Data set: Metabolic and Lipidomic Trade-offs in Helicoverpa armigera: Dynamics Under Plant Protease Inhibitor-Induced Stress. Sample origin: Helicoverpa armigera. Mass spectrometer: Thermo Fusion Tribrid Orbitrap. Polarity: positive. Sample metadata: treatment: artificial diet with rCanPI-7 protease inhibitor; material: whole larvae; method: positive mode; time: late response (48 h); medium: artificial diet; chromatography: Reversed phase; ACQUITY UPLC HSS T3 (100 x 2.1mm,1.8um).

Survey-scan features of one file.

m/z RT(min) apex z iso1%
353.3389 8.09 2.8e5 1 28
370.3653 8.09 1.0e5 - -
816.0569 8.09 9.0e4 - -
692.4823 8.12 8.5e5 2 80
972.7134 8.12 4.9e5 1 56
954.6240 8.12 1.2e5 1 57
442.3497 8.16 2.2e5 1 27
771.5301 8.16 1.5e5 2 59
793.5426 8.16 9.9e4 2 93
959.5787 8.16 8.6e4 1 79
645.4925 8.19 1.3e5 1 33
924.6558 8.22 1.5e6 1 52
670.4693 8.22 7.4e5 2 73
928.6873 8.25 5.3e5 1 55
476.3702 8.25 1.3e5 1 38
379.3544 8.25 7.4e4 - -
551.4211 8.28 8.7e4 - -
1006.6548 8.31 1.4e6 1 60
1011.6102 8.31 9.8e5 1 79
1027.5840 8.31 2.6e5 1 72
530.3441 8.31 2.5e5 1 47
687.4761 8.31 1.2e5 - -
645.4664 8.31 7.5e4 - -
568.4238 8.31 6.7e4 1 55
1038.7236 8.31 6.7e4 - -
880.6296 8.34 1.2e6 1 53
679.5211 8.34 6.2e5 1 41
648.4563 8.34 5.7e5 2 93
948.4997 8.34 4.1e5 - -
463.1427 8.34 4.1e5 - -
507.2683 8.34 3.5e5 1 37
461.4153 8.34 2.5e5 - -
447.1136 8.34 2.2e5 - -
484.4354 8.34 1.8e5 - -
661.4637 8.34 1.8e5 2 68
580.4299 8.34 1.6e5 - -
555.3498 8.34 1.6e5 - -
529.3238 8.34 1.4e5 - -
454.4950 8.34 1.3e5 - -
452.3911 8.34 1.1e5 - -
749.5165 8.34 1.1e5 - -
612.5057 8.34 1.1e5 - -
1127.4343 8.34 9.0e4 - -
685.5109 8.34 8.9e4 - -
541.3488 8.34 8.9e4 - -
467.7998 8.34 8.6e4 - -
523.2423 8.34 7.8e4 - -
226.9499 8.34 7.8e4 - -
556.8560 8.34 7.0e4 - -
621.4662 8.34 6.9e4 - -
512.4121 8.34 6.7e4 - -
671.4821 8.37 6.7e5 1 49
884.6610 8.37 5.8e5 1 63
626.4433 8.37 5.6e5 2 72
969.4780 8.37 4.6e5 - -
340.3550 8.37 2.7e5 - -
639.9527 8.37 2.5e5 - -
732.5576 8.37 2.4e5 - -
604.4302 8.37 2.4e5 2 54
367.3543 8.37 1.8e5 - -
437.3206 8.37 1.5e5 - -
454.4585 8.37 1.4e5 - -
498.8979 8.37 1.3e5 - -
288.9199 8.37 1.3e5 - -
362.9237 8.37 1.3e5 - -
727.5027 8.37 1.2e5 2 52
705.9913 8.37 1.1e5 - -
485.4381 8.37 1.1e5 - -
939.6338 8.37 9.9e4 2 181
633.4661 8.37 9.2e4 - -
423.2721 8.37 8.8e4 - -
429.0856 8.37 8.8e4 - -
465.3674 8.37 7.7e4 - -
1196.9902 8.37 7.7e4 3 145
683.4769 8.37 6.8e4 - -
1049.4177 8.37 6.7e4 - -
485.4510 8.40 2.1e5 - -
481.3233 8.40 1.0e5 - -
487.6464 8.40 9.5e4 - -
705.4898 8.40 7.6e4 - -
904.6143 8.40 7.3e4 2 133
465.1397 8.40 6.7e4 - -
586.4640 8.40 6.7e4 - -
917.6222 8.43 1.8e5 2 69
462.3913 8.43 1.3e5 - -
637.5113 8.43 9.7e4 - -
631.4886 8.43 9.6e4 - -
575.4631 8.47 1.5e6 1 40
591.4556 8.47 1.4e6 1 35
727.5186 8.47 1.4e6 1 43
740.5623 8.47 1.3e6 1 41
763.5281 8.47 1.3e6 1 46
597.4450 8.47 9.5e5 1 41
637.4372 8.47 8.0e5 - -
1098.8262 8.47 6.0e5 1 63
460.4118 8.47 6.0e5 - -
822.5572 8.47 5.5e5 1 53
484.4526 8.47 5.3e5 1 31
785.5099 8.47 5.3e5 - -
639.4522 8.47 4.9e5 1 45
